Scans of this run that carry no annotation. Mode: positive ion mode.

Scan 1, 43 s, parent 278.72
VS (over 50%): 166.68 204.64
S (15 to 50%): 148.84 260.76
M (4 to 15%): 83.99 162.71 164.75 203.13
W (up to 4%): 233.03

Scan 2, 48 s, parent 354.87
VS (over 50%): 284.51 354.59
S (15 to 50%): 266.82
M (4 to 15%): 268.61
W (up to 4%): 323.04

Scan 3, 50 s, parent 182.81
VS (over 50%): 154.65
S (15 to 50%): 126.66 182.91
M (4 to 15%): 104.74 164.75
W (up to 4%): 56.70 98.77 123.87 138.67 163.93

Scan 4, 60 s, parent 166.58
VS (over 50%): 148.75
S (15 to 50%): 104.84
M (4 to 15%): 82.62 92.78 109.15 120.77 138.53

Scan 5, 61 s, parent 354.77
VS (over 50%): 284.56
S (15 to 50%): 266.57 269.12 354.67
M (4 to 15%): 132.64

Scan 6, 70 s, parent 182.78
VS (over 50%): 154.65
S (15 to 50%): 182.74
M (4 to 15%): 122.96 126.73
W (up to 4%): 138.68

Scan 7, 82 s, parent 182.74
VS (over 50%): 154.67
S (15 to 50%): 126.62
M (4 to 15%): 182.82
W (up to 4%): 104.71 120.71

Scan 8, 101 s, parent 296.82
VS (over 50%): 278.81 281.02
S (15 to 50%): 182.90 194.70
M (4 to 15%): 225.18

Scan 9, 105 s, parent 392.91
VS (over 50%): 148.86 166.64 278.65 279.72
S (15 to 50%): 149.89 167.66 260.09 261.32
M (4 to 15%): 112.42 150.83 163.31 168.58 262.37 280.78

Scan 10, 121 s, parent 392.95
VS (over 50%): 148.93 149.87 278.75 279.71
S (15 to 50%): 166.66 167.69 260.51 261.40
M (4 to 15%): 112.46 113.78 150.85 165.01 262.64 280.79

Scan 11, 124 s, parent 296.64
VS (over 50%): 280.99
S (15 to 50%): 86.79 112.91 255.18 278.95 296.67
M (4 to 15%): 166.52 240.87

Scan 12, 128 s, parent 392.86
VS (over 50%): 148.85 149.88 166.64 278.59 279.68
S (15 to 50%): 167.69 260.35 261.35
M (4 to 15%): 112.48 259.74 280.58
W (up to 4%): 168.65 257.64 276.57

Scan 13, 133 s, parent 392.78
VS (over 50%): 148.93 279.72
S (15 to 50%): 149.96 166.68 260.47 261.45 278.63
M (4 to 15%): 165.77 167.65
W (up to 4%): 112.67 168.74 259.82 280.63 374.98

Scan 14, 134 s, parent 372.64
VS (over 50%): 355.71 356.81
M (4 to 15%): 146.56 241.49 258.72 372.33
W (up to 4%): 129.62 284.83

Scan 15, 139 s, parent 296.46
VS (over 50%): 280.86
S (15 to 50%): 97.77 154.52 246.01 277.79 296.14
M (4 to 15%): 231.37

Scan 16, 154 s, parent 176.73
VS (over 50%): 158.53
S (15 to 50%): 130.62
M (4 to 15%): 132.42 143.47 146.70 147.75 154.47 157.61 162.68 176.87

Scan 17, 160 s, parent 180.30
VS (over 50%): 162.92
S (15 to 50%): 92.70 105.76 122.15 122.84 136.63 147.27 165.45 180.01
M (4 to 15%): 119.73 148.78 152.42

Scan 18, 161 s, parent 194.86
VS (over 50%): 161.65 162.55 179.47
S (15 to 50%): 176.98 180.40
M (4 to 15%): 88.57 112.59 132.96 148.82 150.83 163.30 166.63 175.59 194.55

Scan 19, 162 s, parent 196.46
VS (over 50%): 163.60
S (15 to 50%): 181.47
M (4 to 15%): 178.71 180.87
W (up to 4%): 112.84 140.39 164.58 178.00 182.57

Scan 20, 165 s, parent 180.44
VS (over 50%): 162.67
S (15 to 50%): 122.71 147.78 149.31 166.71
M (4 to 15%): 104.87 105.96 106.77 152.65 159.36 168.79

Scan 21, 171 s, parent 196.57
VS (over 50%): 163.52
S (15 to 50%): 181.33
M (4 to 15%): 112.72 116.51 150.74 164.69 178.92 196.89
W (up to 4%): 95.09 136.74 151.81 180.19

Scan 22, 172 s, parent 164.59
VS (over 50%): 131.54 132.71 133.65 149.53 150.37
S (15 to 50%): 89.56 104.75 117.62 120.64 146.61 164.95
M (4 to 15%): 121.82 145.81 162.94

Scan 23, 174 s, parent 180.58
VS (over 50%): 122.76 162.67
S (15 to 50%): 120.98 132.99 138.77 148.78 149.45 152.52 178.39 180.96
M (4 to 15%): 105.64 124.61 136.34 146.88

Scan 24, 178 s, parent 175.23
VS (over 50%): 128.71 156.69 157.64
S (15 to 50%): 85.04 124.42 130.57 131.42 142.70 146.36 147.52 148.67 160.11 164.75
M (4 to 15%): 143.90

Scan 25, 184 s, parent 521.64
VS (over 50%): 409.42
S (15 to 50%): 395.54
M (4 to 15%): 297.53 298.64 333.64 381.43 420.88 503.27
W (up to 4%): 299.48

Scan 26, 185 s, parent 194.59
VS (over 50%): 161.61 179.65
S (15 to 50%): 162.54 171.14 178.99 180.48
M (4 to 15%): 85.73 150.94 166.79 194.86
W (up to 4%): 101.41 145.71 149.60 175.80

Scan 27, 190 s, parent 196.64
VS (over 50%): 163.61
S (15 to 50%): 181.17
M (4 to 15%): 112.95 164.60 169.12 177.86 178.82 182.37 196.92
W (up to 4%): 86.27 108.95 140.25 150.80

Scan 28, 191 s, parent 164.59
VS (over 50%): 131.47 132.65 149.67 150.50
S (15 to 50%): 104.95 120.61 133.52 134.92 164.81
M (4 to 15%): 106.69 117.60

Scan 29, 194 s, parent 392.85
VS (over 50%): 148.88 149.90 166.72 279.68
S (15 to 50%): 167.61 260.66 261.52 278.79
M (4 to 15%): 112.62 165.74 278.18 280.70 374.82
W (up to 4%): 168.72

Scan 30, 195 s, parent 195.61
VS (over 50%): 163.66
S (15 to 50%): 162.75 180.69 181.49 183.82 190.27
M (4 to 15%): 150.07 166.66 167.69 170.97 176.64 179.66 186.44 195.66

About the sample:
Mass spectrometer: LCQ Advantage
Run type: medium control
Treatment: untreated
Dataset: Biofilm inhibitor taurolithocholic acid alters colony morphology, specialized metabolism, and virulence of Pseudomonas aeruginosa
Tags: Bile acids, biofilms, taurolithocholic acid
Accession: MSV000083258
